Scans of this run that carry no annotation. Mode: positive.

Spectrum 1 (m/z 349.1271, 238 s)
90.9781:146 155.0720:127 173.0706:126 182.0574:32 217.1094:58 308.9455:35 349.1264:999

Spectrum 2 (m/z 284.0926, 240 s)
83.0863:38 89.0610:65 133.0868:48 150.0809:33 152.0586:47 239.1492:39 284.0917:999

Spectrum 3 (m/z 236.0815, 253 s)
83.0503:61 90.9777:58 101.0611:166 111.0456:207 124.0475:68 129.0557:158 155.0723:999 156.0746:87 163.0278:390 169.9347:87 173.0832:236 181.0402:91 183.9140:184 191.0614:99 193.1003:289 201.9244:110 203.9413:248 213.9224:709 214.0890:278 217.1087:125 231.9354:63 236.0804:998

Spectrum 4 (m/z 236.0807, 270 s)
101.0606:153 111.0456:278 111.0820:66 124.0468:71 155.0703:999 156.0752:98 159.0690:67 163.0279:311 169.9343:73 173.0835:361 174.0859:80 177.0564:66 179.1087:85 181.0635:104 183.9142:75 193.1004:204 201.9254:180 203.9400:97 213.9225:680 214.0855:317 217.1098:89 236.0807:857

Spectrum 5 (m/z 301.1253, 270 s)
81.0712:15 83.0868:20 142.1601:18 155.0719:22 254.2859:54 255.2908:25 284.2972:20 301.1253:999

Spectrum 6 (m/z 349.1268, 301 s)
90.9780:214 114.0928:73 116.1312:33 127.9037:31 155.0719:67 173.0699:115 173.0838:68 205.7906:33 269.8906:40 349.1270:999

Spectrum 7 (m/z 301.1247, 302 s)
81.0710:26 89.0610:15 93.0320:15 95.0865:19 102.9716:24 109.1025:19 155.0726:28 230.2507:18 268.0996:41 286.1118:18 301.1254:999

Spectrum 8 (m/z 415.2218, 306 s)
102.0917:999 102.1281:134 103.0950:53 119.0857:79 268.0966:742 269.0996:166 286.1070:454 287.1108:102 314.1385:140 315.1414:44 316.0850:65 398.0914:113

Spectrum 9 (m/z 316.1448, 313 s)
268.0966:155 269.0999:999 270.1024:302 286.1070:99 287.1104:615 288.1129:194

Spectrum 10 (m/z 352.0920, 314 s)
128.9872:43 146.9984:195 155.0719:50 182.8243:41 268.1015:489 269.1021:42 286.1108:176 305.0852:202 311.0845:72 314.0856:243 316.0908:207 319.1034:321 328.1020:281 329.0960:46 333.1116:999 334.1053:153 342.1176:902

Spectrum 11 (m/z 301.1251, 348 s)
81.0711:31 84.9609:20 89.0609:29 95.0870:30 97.1027:21 107.0870:16 109.1024:31 187.2277:40 188.2310:31 283.2863:25 301.1258:999

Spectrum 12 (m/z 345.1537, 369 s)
95.0868:27 111.0450:20 129.0562:17 134.1718:14 151.0883:19 155.0725:102 173.0833:104 184.1587:15 204.9354:17 217.1089:23 232.9298:33 250.9420:21 333.7503:17 345.1520:999

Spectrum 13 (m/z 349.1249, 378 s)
90.9780:161 95.0867:23 111.0445:24 155.0721:104 173.0707:130 173.0832:30 297.7941:30 300.9201:26 327.1844:382 345.2015:163 349.1266:999

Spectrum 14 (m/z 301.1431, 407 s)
81.0710:637 83.0866:822 84.9607:414 89.0610:573 95.0866:875 97.1022:637 109.1025:999 123.0939:494 125.0969:615 135.1177:591 155.0727:806 183.8000:481 256.2294:620 283.1788:487 284.2993:686

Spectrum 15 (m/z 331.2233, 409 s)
81.0710:34 83.0865:28 91.0556:37 95.0867:37 97.1026:39 133.1017:26 149.0609:24 269.1458:45 331.2239:999

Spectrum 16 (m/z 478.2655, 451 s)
96.9168:49 111.0450:71 127.9765:49 155.0702:830 156.0748:59 167.0572:71 173.0828:210 217.1082:109 223.0642:575 225.0461:250 297.0853:65 299.0623:442 343.2249:116 355.0757:86 373.4446:51 389.1842:97 415.1372:61 431.2005:61 433.2054:999 434.2136:78 471.8860:61

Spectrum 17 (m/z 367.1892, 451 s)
116.9721:524 116.9846:264 131.0020:253 145.0177:216 151.0886:233 158.9950:307 173.0106:691 174.9924:824 176.9864:235 177.0080:524 181.0519:212 187.0265:205 189.0057:735 191.0045:225 191.0242:233 203.0215:212 303.1466:999 304.1487:212 305.1419:299 321.1567:935 323.1517:410 339.1681:433

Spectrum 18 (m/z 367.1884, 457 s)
116.9723:389 116.9860:228 131.0009:161 151.0867:543 158.9973:315 173.0107:437 174.9923:528 176.9879:183 177.0081:317 183.1873:181 187.0282:98 189.0056:522 191.0042:95 191.0234:103 203.0231:98 303.1459:793 305.1469:296 321.1570:999 323.1571:273 339.1740:312 339.2264:98 349.3258:82

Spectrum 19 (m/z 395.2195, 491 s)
116.9722:333 116.9846:257 131.0001:202 145.0177:221 158.9951:313 173.0106:593 174.9924:810 176.9882:200 177.0080:475 185.0107:221 187.0291:216 189.0056:901 191.0038:242 191.0238:188 203.0210:272 313.1668:207 331.1775:999 332.1807:220 333.1727:258 349.1880:820 350.1909:199 367.1988:257

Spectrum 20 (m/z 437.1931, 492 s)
89.0602:217 133.0878:115 155.0721:69 173.0130:65 174.9923:78 175.0078:62 177.0080:82 189.0079:82 191.0041:107 200.2372:564 201.2405:175 203.0236:59 301.2159:69 331.1784:219 332.1862:83 333.1797:162 349.1882:164 350.1974:63 351.1903:196 369.2012:65 393.3288:77 437.1932:999

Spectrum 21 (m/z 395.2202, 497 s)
116.9734:414 116.9860:292 131.0001:234 145.0158:271 158.9951:333 173.0107:665 174.9923:979 176.9880:266 177.0079:539 185.0106:227 187.0289:223 189.0056:949 191.0038:300 191.0237:227 203.0210:325 313.1671:226 331.1775:999 332.1808:259 333.1729:349 349.1882:830 351.1836:321 367.1985:292

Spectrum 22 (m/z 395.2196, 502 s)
111.0806:377 116.9723:393 116.9847:293 158.9952:317 173.0108:606 174.9901:890 176.9880:247 177.0080:472 187.0290:268 189.0057:912 191.0038:312 191.0238:255 203.0244:286 209.0868:217 313.1671:282 331.1774:999 332.1805:246 333.1732:393 349.1884:912 350.1914:259 351.1906:321 367.1988:367

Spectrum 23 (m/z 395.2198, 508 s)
89.0611:193 116.9722:329 158.9974:219 173.0131:502 174.9925:662 175.0082:193 176.9882:201 177.0081:451 185.0106:169 187.0288:187 189.0056:784 191.0039:240 191.0237:167 203.0220:215 313.1677:219 331.1774:999 332.1806:247 333.1731:297 349.1879:837 350.1913:193 351.1832:304 367.1983:290

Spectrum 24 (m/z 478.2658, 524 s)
98.9846:999 155.0703:613 173.0835:129 200.2400:145 217.1100:59 433.2054:403 478.2708:74

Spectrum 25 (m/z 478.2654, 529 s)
98.9846:999 155.0723:473 173.0826:65 200.2399:165 217.1082:99 433.2069:442 478.2705:69

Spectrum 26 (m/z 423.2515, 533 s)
116.9722:297 116.9847:224 131.0003:184 145.0157:212 158.9949:282 173.0107:495 174.9924:676 177.0081:422 185.0107:202 187.0289:238 189.0057:845 191.0038:225 191.0239:205 195.0676:177 199.0263:187 203.0211:330 341.1984:289 359.2090:999 360.2115:244 361.2043:306 377.2198:630 379.2157:183

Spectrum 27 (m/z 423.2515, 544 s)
116.9722:283 116.9847:260 158.9950:278 173.0107:496 174.9902:706 176.9883:198 177.0081:533 181.0519:201 185.0107:231 187.0292:235 189.0056:938 191.0038:210 191.0240:190 195.0706:205 203.0243:317 341.1986:317 359.2091:999 360.2120:312 361.2043:276 377.2199:739 379.2154:255 395.2311:210

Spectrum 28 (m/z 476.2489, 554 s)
90.9781:94 98.9847:239 111.0452:52 155.0705:638 156.0750:52 173.0834:144 200.2372:999 201.2404:176 217.1108:110 347.1838:138 389.1864:103 403.2443:85 431.3577:121 433.2065:519 434.2186:143

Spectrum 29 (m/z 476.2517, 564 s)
90.9780:42 98.9854:95 111.0447:80 155.0703:752 156.0756:57 173.0830:136 200.2371:999 201.2409:249 217.1110:132 389.1855:94 433.2068:671 434.2190:111

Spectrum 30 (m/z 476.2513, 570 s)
98.9848:54 111.0449:53 155.0702:524 173.0832:119 200.2370:999 201.2406:244 217.1102:104 389.1843:63 433.2072:496 434.2097:129

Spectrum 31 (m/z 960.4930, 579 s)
87.0453:48 89.0611:129 91.0588:51 95.0174:93 103.0758:999 104.0804:55 133.0879:61 147.0476:79 147.1016:197 225.0431:86 299.0659:48

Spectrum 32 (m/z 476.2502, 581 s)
98.9846:999 155.0703:369 173.0834:55 200.2372:678 201.2410:136 217.1104:71 389.1880:59 433.2064:335 434.2167:85

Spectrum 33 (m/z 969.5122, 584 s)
89.0603:128 91.0588:54 95.0165:76 103.0758:999 104.0805:48 133.0878:61 147.0471:81 147.1016:193 225.0464:60

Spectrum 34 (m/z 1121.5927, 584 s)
87.0456:48 89.0612:109 91.0588:43 95.0165:83 103.0758:999 104.0804:60 133.0874:43 147.0491:65 147.1016:156 309.2837:45

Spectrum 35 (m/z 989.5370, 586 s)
87.0453:44 89.0612:115 91.0588:51 95.0164:96 103.0758:999 104.0804:43 133.0876:52 147.0473:93 147.1017:180 195.0534:41 225.0462:56 299.0672:42

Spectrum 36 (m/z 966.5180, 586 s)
89.0602:133 91.0587:51 95.0174:88 103.0758:999 104.0803:65 133.0860:83 147.0473:105 147.1015:226 225.0467:78 299.0670:44

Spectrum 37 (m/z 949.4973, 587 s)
89.0611:117 91.0587:42 95.0175:67 103.0757:999 104.0791:77 133.0860:67 147.0473:80 147.1016:212 225.0460:62 299.0666:55

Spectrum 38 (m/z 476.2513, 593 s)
98.9856:67 155.0703:320 173.0832:67 200.2372:999 201.2406:217 217.1102:52 433.2072:213 434.2078:75

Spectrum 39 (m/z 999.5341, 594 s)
89.0603:115 91.0588:53 95.0174:68 103.0757:999 104.0803:56 133.0878:80 147.0469:70 147.1015:182 225.0468:64 299.0663:52

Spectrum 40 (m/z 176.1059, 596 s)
82.0531:370 83.0610:46 93.0452:84 94.0530:148 95.0609:250 108.0686:99 110.0717:50 120.0558:69 122.0715:56 134.0714:485 135.0792:999 136.0742:54 136.0861:142 137.0822:63 149.0823:47 153.0896:72 161.0821:105 176.1058:682

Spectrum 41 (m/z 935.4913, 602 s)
87.0454:44 89.0602:115 91.0588:53 95.0163:95 103.0757:999 133.0875:62 147.0488:62 147.1015:187 225.0462:50

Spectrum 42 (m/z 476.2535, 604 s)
155.0702:232 173.0809:66 200.2372:999 201.2406:222 217.1099:59 433.2057:179 434.2176:43

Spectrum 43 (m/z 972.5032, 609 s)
89.0602:120 95.0172:99 103.0757:999 104.0803:69 133.0878:86 147.0490:82 147.1035:166 225.0462:79

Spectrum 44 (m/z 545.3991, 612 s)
200.2371:999 201.2406:162 270.3152:188

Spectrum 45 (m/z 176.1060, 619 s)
82.0531:330 83.0610:49 93.0452:97 94.0530:185 95.0608:241 108.0685:104 109.0765:58 110.0715:62 120.0557:80 122.0714:71 134.0713:617 135.0791:999 136.0743:75 136.0863:166 137.0822:66 148.0866:41 149.0823:54 153.0895:65 161.0820:94 176.1058:581

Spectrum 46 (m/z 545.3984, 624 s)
200.2372:999 201.2408:134 270.3153:169

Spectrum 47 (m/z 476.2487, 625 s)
155.0702:333 173.0838:65 200.2372:999 201.2406:212 217.1111:60 433.2068:197 434.2172:53

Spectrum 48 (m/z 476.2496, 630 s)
111.0454:46 130.1606:50 155.0724:334 173.0836:72 200.2373:999 201.2408:235 217.1104:55 433.2075:225 434.2181:54

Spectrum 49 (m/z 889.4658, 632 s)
89.0605:122 95.0172:63 103.0758:999 133.0866:43 147.0491:88 147.1017:167 225.0465:70

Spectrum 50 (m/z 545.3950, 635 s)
200.2372:999 201.2405:172 270.3152:198 271.3236:52

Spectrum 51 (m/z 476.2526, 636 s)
130.1602:51 155.0724:321 173.0833:84 200.2372:999 201.2438:224 217.1105:73 389.1848:46 433.2073:308 434.2162:51

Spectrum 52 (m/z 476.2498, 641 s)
111.0454:50 155.0702:339 173.0833:70 200.2371:999 201.2408:193 217.1105:51 433.2067:283 434.2124:91

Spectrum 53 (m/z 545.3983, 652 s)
200.2372:999 201.2406:136 270.3152:195 271.3185:58

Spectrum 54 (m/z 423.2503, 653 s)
116.9723:342 116.9859:231 131.0004:265 145.0176:192 158.9953:271 173.0107:485 174.9899:797 176.9879:211 177.0055:398 185.0127:228 187.0294:202 189.0057:999 191.0041:269 203.0213:310 341.1999:276 359.2090:711 360.2180:210 361.2108:250 377.2192:627 378.2292:171 379.2218:245 395.2377:253

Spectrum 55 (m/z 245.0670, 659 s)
83.0497:149 111.0444:161 114.0916:999 116.9735:157 117.9611:169 118.9676:292 124.0871:677 155.0702:235 155.9749:218 158.1175:229 159.0483:174 181.0437:181 190.0485:134 198.2215:229 208.8830:410 212.8829:196 226.8935:721 230.8900:241 234.9002:147 235.8954:421 240.8784:244 245.0669:306

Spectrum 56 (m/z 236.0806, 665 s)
84.9602:145 111.0458:85 113.9639:89 155.0703:450 155.9751:118 163.0280:216 169.9329:174 172.9799:68 173.0831:57 181.0411:57 183.9120:167 185.9308:60 193.0998:82 201.9256:224 203.9386:202 213.9225:999 214.0890:166 214.9261:67 219.9334:111 228.9118:70 231.9328:139 236.0805:618

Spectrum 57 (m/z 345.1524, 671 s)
89.0429:25 155.0724:202 173.0826:115 217.1090:50 226.8965:44 253.8847:51 291.8497:34 308.8123:47 336.8064:51 345.1516:999

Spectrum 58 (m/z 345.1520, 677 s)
84.9605:36 113.9644:32 124.0310:34 155.0724:170 173.0828:116 217.1103:33 226.8972:51 294.8864:37 322.8694:32 336.8074:33 341.0033:40 345.1519:999

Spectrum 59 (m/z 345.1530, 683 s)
155.0725:155 173.0832:159 217.1094:41 253.8844:36 322.8665:64 345.1522:999

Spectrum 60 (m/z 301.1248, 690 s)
84.9609:69 178.8947:54 195.8971:98 206.8905:175 208.8853:58 213.9093:188 224.9015:368 226.8769:50 226.8963:93 236.8808:233 251.8891:600 254.8487:317 254.8924:166 256.8539:205 256.8885:56 267.9013:184 268.8527:81 269.8532:85 272.8638:62 277.8688:191 278.8748:96 301.1261:999

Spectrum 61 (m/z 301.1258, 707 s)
155.0720:39 156.9596:32 195.8991:34 213.9084:39 224.9018:202 251.8849:257 254.8518:155 267.8998:55 277.8683:60 301.1251:999

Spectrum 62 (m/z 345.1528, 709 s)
91.8626:29 95.9335:32 116.1336:31 155.0723:167 173.0826:52 227.7816:31 270.8589:33 293.7282:32 294.8714:51 309.8574:37 322.8643:246 345.1520:999

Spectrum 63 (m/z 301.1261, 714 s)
84.9608:27 173.0812:34 175.1200:31 178.8947:32 206.8902:38 209.8941:35 213.9093:38 224.9014:142 251.8855:226 256.8546:30 267.9002:37 277.8685:48 301.1251:999

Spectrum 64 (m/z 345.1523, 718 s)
83.8698:23 99.0313:23 155.0723:111 173.0834:143 193.1569:27 217.1100:30 288.8466:29 294.8724:116 295.8697:31 322.8694:122 323.8683:33 332.1378:26 345.1518:999

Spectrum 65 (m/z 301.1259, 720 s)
84.9610:33 103.0277:22 155.0718:38 168.0836:24 195.8978:36 206.8905:40 224.8999:89 238.9154:27 251.8892:148 254.8501:32 256.8040:25 269.8523:40 277.8673:41 301.1257:999

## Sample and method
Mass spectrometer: Q Exactive
Preparation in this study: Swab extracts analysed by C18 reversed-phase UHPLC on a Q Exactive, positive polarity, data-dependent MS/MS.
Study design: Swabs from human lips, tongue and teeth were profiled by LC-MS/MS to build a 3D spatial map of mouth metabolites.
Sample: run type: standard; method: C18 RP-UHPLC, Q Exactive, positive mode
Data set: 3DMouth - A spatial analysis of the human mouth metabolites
